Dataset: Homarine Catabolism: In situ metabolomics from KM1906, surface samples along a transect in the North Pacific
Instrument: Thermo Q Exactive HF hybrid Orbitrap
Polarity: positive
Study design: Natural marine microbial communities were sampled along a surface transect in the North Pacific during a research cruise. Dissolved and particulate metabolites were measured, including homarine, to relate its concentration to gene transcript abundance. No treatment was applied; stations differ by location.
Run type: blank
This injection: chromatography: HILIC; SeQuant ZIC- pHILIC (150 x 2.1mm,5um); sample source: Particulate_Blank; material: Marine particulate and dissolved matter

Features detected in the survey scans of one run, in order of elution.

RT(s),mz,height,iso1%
157,73.077,1.2e5,-
157,138.066,2.6e4,-
160,680.481,4.1e4,-
161,123.056,9.2e4,-
161,117.111,2.7e4,-
163,115.069,3.0e4,-
163,160.097,2.6e4,-
166,77.039,2.7e4,-
170,99.092,2.9e4,-
170,383.114,2.6e4,-
175,96.056,7.1e4,-
175,120.056,7.1e4,-
175,205.086,2.6e4,-
176,97.040,1.3e5,-
176,96.045,9.1e4,-
176,84.056,4.0e4,-
176,107.061,4.0e4,-
176,86.097,3.3e4,-
176,106.066,3.1e4,-
176,97.051,2.6e4,-
176,111.067,2.6e4,-
177,312.229,3.2e4,-
177,117.103,2.8e4,-
177,428.276,2.7e4,-
178,217.089,4.4e4,-
178,438.379,3.3e4,-
179,95.050,4.8e4,-
181,253.109,8.3e4,-
181,384.146,2.6e4,-
182,464.374,5.4e4,-
182,368.098,3.4e4,-
182,369.429,2.5e4,-
182,212.074,8.9e4,-
182,131.076,8.2e4,-
182,181.107,7.0e4,-
182,235.098,4.7e4,-
182,291.106,4.4e4,-
182,520.356,4.0e4,-
182,199.169,3.7e4,-
182,257.153,3.6e4,-
182,284.295,2.9e4,-
182,239.149,2.8e4,-
182,138.055,2.6e4,-
182,226.165,2.6e4,-
182,227.328,2.5e4,-
183,163.123,3.4e4,-
183,234.064,3.0e4,-
183,148.112,2.5e4,-
184,148.097,6.9e4,-
184,175.039,4.2e4,-
185,108.045,2.7e4,-
185,158.137,2.6e4,-
186,216.123,2.7e4,-
187,73.077,1.2e5,-
187,112.087,9.4e4,-
187,110.072,6.5e4,-
187,126.066,4.6e4,-
187,144.077,3.3e4,-
187,113.071,2.8e4,-
188,181.134,3.6e4,-
188,334.311,2.7e4,-
188,359.205,2.6e4,-
188,356.280,2.5e4,-
190,94.547,4.2e4,-
190,104.037,3.0e4,-
191,155.118,2.7e4,-
192,216.095,3.5e4,-
193,384.978,2.8e4,-
194,419.316,5.1e4,-
194,73.533,2.6e4,-
195,114.559,4.9e4,-
196,176.128,5.0e4,-
198,165.071,3.3e4,-
200,262.144,3.0e4,-
200,399.395,2.8e4,-
201,128.071,5.5e4,-
202,318.028,2.6e4,-
203,134.081,5.2e4,-
203,115.964,3.6e4,-
203,340.349,3.1e4,-
203,216.094,3.0e4,-
205,144.138,8.5e4,-
205,122.043,3.4e4,-
206,93.045,7.5e4,-
208,110.072,2.7e4,-
208,199.054,2.6e4,-
209,154.123,2.9e4,-
210,98.061,2.5e4,-
211,172.153,2.8e4,-
211,169.122,2.5e4,-
211,214.180,2.5e4,-
211,158.081,2.5e4,-
212,216.095,2.9e4,-
213,191.164,2.9e4,-
213,318.300,2.7e4,-
214,94.546,6.7e4,-
214,151.116,6.7e4,-
214,125.079,2.9e4,-
214,170.100,2.7e4,-
215,154.077,5.8e4,-
